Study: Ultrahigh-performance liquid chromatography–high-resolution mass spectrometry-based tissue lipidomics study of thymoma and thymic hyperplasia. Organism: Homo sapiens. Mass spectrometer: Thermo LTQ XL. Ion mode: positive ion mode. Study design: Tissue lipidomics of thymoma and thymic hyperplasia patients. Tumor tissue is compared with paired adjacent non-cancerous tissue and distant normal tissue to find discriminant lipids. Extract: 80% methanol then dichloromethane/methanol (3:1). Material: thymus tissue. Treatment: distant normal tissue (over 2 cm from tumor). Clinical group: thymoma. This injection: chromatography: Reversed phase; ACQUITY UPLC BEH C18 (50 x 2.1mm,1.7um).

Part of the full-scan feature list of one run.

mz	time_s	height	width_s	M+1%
727.550	529	5.7e3	10	-
737.593	530	2.0e4	9	-
198.690	530	1.0e4	7	-
734.319	530	9.8e3	11	136
735.366	530	9.3e3	8	77
735.199	530	9.1e3	6	66
735.138	530	8.4e3	9	176
734.294	530	7.6e3	12	138
735.097	530	7.3e3	6	41
798.597	531	2.0e4	11	61
757.551	531	2.0e4	14	-
736.551	531	1.2e4	6	-
761.515	531	1.2e4	5	-
734.310	531	1.1e4	16	-
734.883	531	9.6e3	14	71
734.921	531	9.6e3	7	104
760.452	531	9.4e3	4	-
1149.837	531	8.2e3	9	92
734.974	531	8.1e3	13	-
734.945	531	7.5e3	14	79
735.240	531	7.4e3	7	-
735.007	531	7.4e3	7	-
734.892	531	7.3e3	9	101
731.637	531	7.2e3	16	-
918.521	531	6.9e3	16	-
734.227	531	6.1e3	6	-
734.629	532	6.4e4	9	42
734.518	532	5.7e4	14	44
761.554	532	4.2e4	4	-
734.677	532	3.0e4	13	37
283.741	532	2.3e4	25	-
734.710	532	2.0e4	14	-
735.446	532	1.2e4	16	-
731.633	532	1.1e4	8	-
731.578	532	1.0e4	12	-
734.838	532	9.9e3	12	-
640.621	532	8.1e3	13	-
736.888	532	7.3e3	18	-
734.960	532	7.2e3	14	138
735.146	532	6.9e3	8	-
734.238	532	5.8e3	14	-
734.506	533	5.3e4	6	40
738.577	533	2.5e4	15	-
734.458	533	2.1e4	12	52
734.856	533	1.5e4	10	52
735.437	533	1.4e4	14	-
734.801	533	1.1e4	16	-
818.564	533	9.6e3	10	53
760.290	533	8.6e3	15	-
735.156	533	8.1e3	13	-
1136.827	533	7.5e3	10	-
166.018	533	6.5e3	9	-
196.802	534	2.5e4	9	-
198.687	534	1.9e4	13	-
186.854	534	1.3e4	15	-
730.539	534	1.1e4	14	-
794.738	534	1.1e4	12	-
760.307	534	8.8e3	12	-
759.069	534	7.5e3	9	-
734.999	534	7.5e3	13	-
186.976	534	5.9e3	13	-
760.560	535	8.5e4	8	-
768.550	535	8.2e4	15	47
760.540	535	5.9e4	15	45
760.632	535	5.8e4	17	46
734.425	535	1.9e4	12	54
760.429	535	1.7e4	16	38
429.299	535	9.3e3	8	-
760.775	535	8.8e3	6	-
771.571	535	8.6e3	13	-
965.919	535	8.5e3	7	-
196.722	535	5.8e3	8	-
764.593	536	2.6e4	16	-
760.464	536	1.9e4	16	57
760.440	536	1.8e4	10	59
734.440	536	1.7e4	15	-
761.682	536	1.3e4	7	-
735.633	536	1.3e4	7	-
760.763	536	1.1e4	18	-
783.058	536	9.3e3	11	-
761.697	536	9.0e3	8	-
732.631	536	6.1e3	5	-
186.983	536	5.8e3	15	-
760.657	537	3.8e4	18	52
760.500	537	2.6e4	20	57
760.456	537	2.1e4	16	52
761.483	537	1.5e4	16	-
760.395	537	1.3e4	5	126
760.366	537	1.2e4	13	-
1162.845	537	1.1e4	8	-
760.378	537	1.1e4	16	208
760.884	537	1.1e4	15	-
760.852	537	9.5e3	5	68
798.537	537	8.2e3	16	-
763.028	537	7.4e3	13	-
760.922	537	7.1e3	19	92
760.984	537	6.9e3	6	-
760.956	537	6.8e3	10	-
761.610	538	7.3e4	14	24
760.640	538	6.1e4	12	-
760.528	538	5.6e4	8	47
760.419	538	2.1e4	11	88
783.569	538	2.1e4	16	-
876.549	538	2.1e4	14	-
273.493	538	1.7e4	16	-
198.684	538	1.6e4	13	-
816.561	538	9.1e3	27	-
965.930	538	7.6e3	5	-
760.945	538	7.1e3	12	-
852.628	538	6.5e3	13	-
190.148	539	2.8e4	19	-
760.350	539	1.3e4	11	188
760.316	539	9.9e3	14	129
786.564	539	9.7e3	5	-
190.274	539	7.7e3	13	-
315.409	539	5.9e3	5	-
196.719	539	5.6e3	17	-
190.399	539	1.3e4	18	-
770.557	539	9.2e3	16	-
760.907	539	8.5e3	15	97
760.999	539	7.6e3	8	-
1175.360	539	7.0e3	5	98
196.795	539	7.0e3	11	-
820.616	539	6.4e3	20	-
198.676	539	5.7e3	19	-
782.564	540	5.3e4	15	-
811.633	540	2.9e4	16	-
810.498	540	1.6e4	11	48
761.686	540	1.6e4	11	-
810.689	540	1.4e4	16	-
760.333	540	1.2e4	14	78
735.508	540	1.0e4	4	-
877.552	540	9.9e3	16	-
760.863	540	7.9e3	13	90
796.583	540	7.8e3	5	101
760.274	540	7.7e3	8	-
760.219	540	7.7e3	7	-
760.872	540	7.4e3	17	96
760.199	540	6.5e3	6	-
761.738	540	5.7e3	12	-
218.138	540	5.5e3	12	-
796.068	540	5.4e3	7	-
838.619	541	5.4e4	16	-
760.515	541	4.7e4	16	44
760.446	541	2.2e4	10	44
810.669	541	2.1e4	6	-
810.529	541	2.1e4	17	60
198.681	541	1.4e4	8	-
762.568	541	1.4e4	15	-
122.125	541	5.4e3	82	-
810.484	542	1.5e4	14	49
810.707	542	1.2e4	6	75
810.455	542	1.0e4	9	-
196.251	542	8.7e3	11	-
760.893	542	8.6e3	9	-
810.418	542	8.0e3	12	148
760.986	542	6.3e3	6	-
810.629	543	6.5e4	16	-
810.565	543	5.7e4	14	47
810.641	543	4.6e4	17	58
810.551	543	3.4e4	12	47
811.567	543	2.9e4	11	20
734.607	543	2.6e4	6	-
198.679	543	8.5e3	17	-
794.568	544	4.9e4	18	72
760.686	544	2.7e4	6	-
564.533	544	2.5e4	14	31
788.628	544	7.3e3	6	-
762.547	544	6.4e3	6	-
783.635	545	4.5e4	12	-
196.802	545	2.5e4	6	-
760.669	545	2.4e4	8	-
760.717	545	1.8e4	7	-
202.652	545	1.6e4	17	-
761.469	545	1.1e4	16	-
926.565	545	1.0e4	15	77
833.580	545	9.8e3	12	-
429.281	545	9.4e3	5	-
734.518	545	9.3e3	5	-
202.903	545	8.2e3	16	-
848.555	545	8.2e3	21	-
760.768	545	7.7e3	7	-
1187.864	545	6.9e3	8	-
810.393	545	6.7e3	15	-
759.625	545	5.8e3	20	-
761.643	546	1.5e4	7	-
851.624	546	1.3e4	14	38
706.573	546	1.2e4	9	51
839.621	546	1.0e4	16	-
811.501	546	6.0e3	6	-
811.462	546	5.9e3	13	-
810.379	546	5.5e3	6	-
761.556	547	3.2e4	7	-
786.652	547	1.2e4	7	-
760.236	547	5.8e3	6	-
785.641	547	5.8e3	9	-
757.622	548	6.1e4	15	43
810.726	548	7.5e3	15	-
832.579	549	2.1e4	17	-
796.618	549	2.1e4	15	58
810.703	549	8.8e3	10	52
933.622	549	5.8e3	15	-
702.541	550	1.1e4	14	42
634.561	550	9.2e3	12	-
655.467	550	8.3e3	12	-
634.521	550	7.8e3	10	-
836.640	550	6.5e3	9	-
784.639	550	1.7e4	15	-
786.578	551	4.5e4	7	-
787.556	551	7.8e3	8	-
932.618	551	7.3e3	14	-
786.487	551	6.2e3	8	-
429.274	552	6.6e3	24	-
759.573	552	6.0e3	10	-
608.523	553	4.8e4	13	-
620.595	553	9.5e3	16	46
809.650	554	3.5e4	15	-
639.493	554	1.1e4	16	48
550.553	554	9.2e3	9	42
728.557	554	5.5e3	13	53
813.633	555	9.1e3	9	-
582.580	556	2.0e4	13	32
196.801	556	1.1e4	6	-
782.604	556	8.8e3	13	43
862.628	557	2.1e4	16	45
636.556	557	1.7e4	9	58
460.267	557	5.5e3	15	-
708.510	558	4.0e4	18	42
429.404	560	5.4e4	14	-
100.111	560	1.2e4	25	-
820.580	560	1.2e4	14	-
196.798	560	8.2e3	9	-
760.540	560	5.5e3	6	-
324.216	561	1.0e4	16	-
786.561	565	6.9e4	13	-
812.651	565	7.4e3	8	-
812.584	565	7.0e3	17	-
198.685	566	8.1e3	13	-
582.590	566	6.0e3	5	-
787.426	567	6.4e3	15	93
786.535	568	3.3e4	19	-
786.486	568	1.8e4	7	58
786.430	568	1.2e4	19	83
788.568	568	1.1e4	12	31
787.723	568	9.6e3	15	65
824.552	568	6.7e3	12	-
692.520	569	3.4e4	14	37
786.684	569	3.3e4	15	47
902.565	569	3.2e4	15	47
786.513	569	3.1e4	12	40
786.492	569	2.4e4	16	42
787.514	569	1.4e4	15	-
787.700	569	1.3e4	12	51
786.413	569	1.0e4	15	51
788.554	569	8.5e3	11	-
786.314	569	8.4e3	21	95
786.964	569	6.3e3	9	134
537.533	569	5.7e3	11	-
786.255	569	5.4e3	13	-
786.650	570	4.3e4	19	50
787.665	570	2.1e4	15	28
786.363	570	1.1e4	13	46
786.833	570	9.4e3	20	44
821.582	570	9.2e3	20	84
786.345	570	8.9e3	15	78
787.488	570	8.6e3	12	47
942.557	570	7.4e3	20	-
786.305	570	7.1e3	9	135
786.164	570	6.2e3	11	-
198.681	570	6.1e3	15	-
785.604	570	5.4e3	12	85
840.571	571	5.3e4	24	52
786.388	571	1.3e4	12	124
593.567	571	1.1e4	17	-
196.778	571	9.7e3	14	-
797.587	571	9.0e3	11	102
874.571	571	8.2e3	16	59
786.246	571	6.1e3	8	-
808.578	572	4.8e4	17	46
196.652	572	2.1e4	21	24
196.797	572	1.5e4	8	-
970.553	572	1.1e4	17	48
196.903	572	9.7e3	21	-
787.809	572	7.0e3	9	-
786.272	572	7.0e3	16	-
786.998	572	6.1e3	5	51
786.194	572	6.1e3	8	-
1036.545	572	5.9e3	12	50
787.893	572	5.7e3	9	-
787.742	573	8.6e3	14	-
786.288	573	6.3e3	17	115
786.892	573	5.9e3	11	87
786.957	573	5.5e3	11	-
787.563	574	3.7e4	14	36
786.371	574	9.8e3	13	77
550.626	574	7.8e3	19	-
786.296	574	6.0e3	16	121
592.564	575	3.0e4	14	-
786.463	575	1.5e4	14	43
786.396	575	1.0e4	15	117
786.335	575	9.2e3	19	-
787.755	575	9.0e3	14	-
786.279	575	8.9e3	10	91
786.917	575	8.0e3	17	49
786.325	575	7.8e3	18	-
786.872	575	6.5e3	20	77
750.586	575	6.2e3	20	-
786.262	575	6.1e3	4	-
787.819	575	5.4e3	13	-
786.548	576	4.0e4	8	-
786.438	576	1.5e4	12	47
786.857	576	9.0e3	19	54
786.926	576	8.5e3	10	85
786.354	576	8.2e3	17	82
787.731	576	7.9e3	6	-
198.689	576	7.5e3	18	-
786.987	576	6.5e3	11	-
429.270	576	6.5e3	9	-
827.623	576	6.1e3	37	-
787.787	576	5.7e3	10	66
618.146	576	5.4e3	9	-
786.639	577	7.8e4	21	50
196.800	577	1.6e4	9	-
198.686	577	1.0e4	11	-
619.583	577	8.6e3	17	-
824.612	577	6.2e3	20	-
273.493	578	1.1e4	20	-
794.741	578	7.2e3	19	-
856.524	579	8.4e3	21	68
122.096	579	5.9e3	31	-
810.651	580	1.5e4	17	32
768.386	580	5.5e3	11	-
618.579	581	2.4e4	14	-
768.624	581	1.4e4	12	44
627.508	581	8.4e3	9	-
769.493	581	6.3e3	14	-
768.443	581	5.6e3	9	-
786.897	581	5.4e3	8	-
660.554	582	3.0e4	14	-
728.602	582	2.4e4	14	-
769.584	582	2.0e4	15	-
884.519	582	1.6e4	16	-
658.538	582	1.8e4	13	42
769.599	582	1.2e4	15	-
752.557	582	8.5e3	18	56
198.690	582	5.8e3	6	-
750.600	583	1.9e4	12	64
786.512	583	9.6e3	9	-
192.141	583	8.2e3	16	-
540.533	584	6.3e4	13	30
768.530	584	4.1e4	16	52
768.503	584	1.7e4	13	44
769.516	584	1.4e4	10	-
686.569	584	1.3e4	15	-
972.492	584	9.3e3	20	50
627.513	584	7.5e3	16	58
198.682	584	7.4e3	6	-
577.485	584	7.0e3	12	-
885.522	585	7.2e3	12	-
644.596	586	7.1e4	12	36
768.596	586	2.5e4	14	-
769.525	586	1.3e4	17	27
585.591	586	1.3e4	15	-
768.491	586	1.1e4	13	67
729.605	586	1.1e4	14	-
773.658	586	5.6e3	14	-
838.628	587	5.6e4	21	-
102.091	587	4.0e4	68	5
790.531	587	1.9e4	20	58
820.617	587	1.7e4	18	52
661.558	587	1.2e4	14	-
196.797	587	1.2e4	4	-
684.554	588	1.4e4	15	50
688.585	589	2.6e4	18	43
712.585	589	1.9e4	12	57
796.618	590	7.9e4	14	40
840.635	590	8.2e3	20	-
624.553	590	6.2e3	14	48
687.573	590	5.4e3	16	-
882.602	591	1.1e4	13	40
568.564	591	7.2e3	14	-
777.617	591	7.1e3	12	23
784.582	594	2.5e4	13	49
822.633	594	2.1e4	16	53
768.521	595	1.0e4	8	-
174.160	596	7.5e4	40	-
776.613	596	1.4e4	15	-
283.018	596	5.6e3	26	-
622.538	597	6.1e3	15	26
650.569	598	1.0e4	15	46
522.595	603	1.8e4	19	39
118.086	604	8.1e4	9	-
103.122	604	1.2e4	18	-
836.614	605	6.6e4	15	-
771.570	605	3.5e4	19	-
718.571	605	8.6e3	16	45
684.148	605	7.9e3	4	-
685.172	606	2.2e4	11	-
150.112	606	5.5e3	9	-
744.514	607	7.9e3	5	-
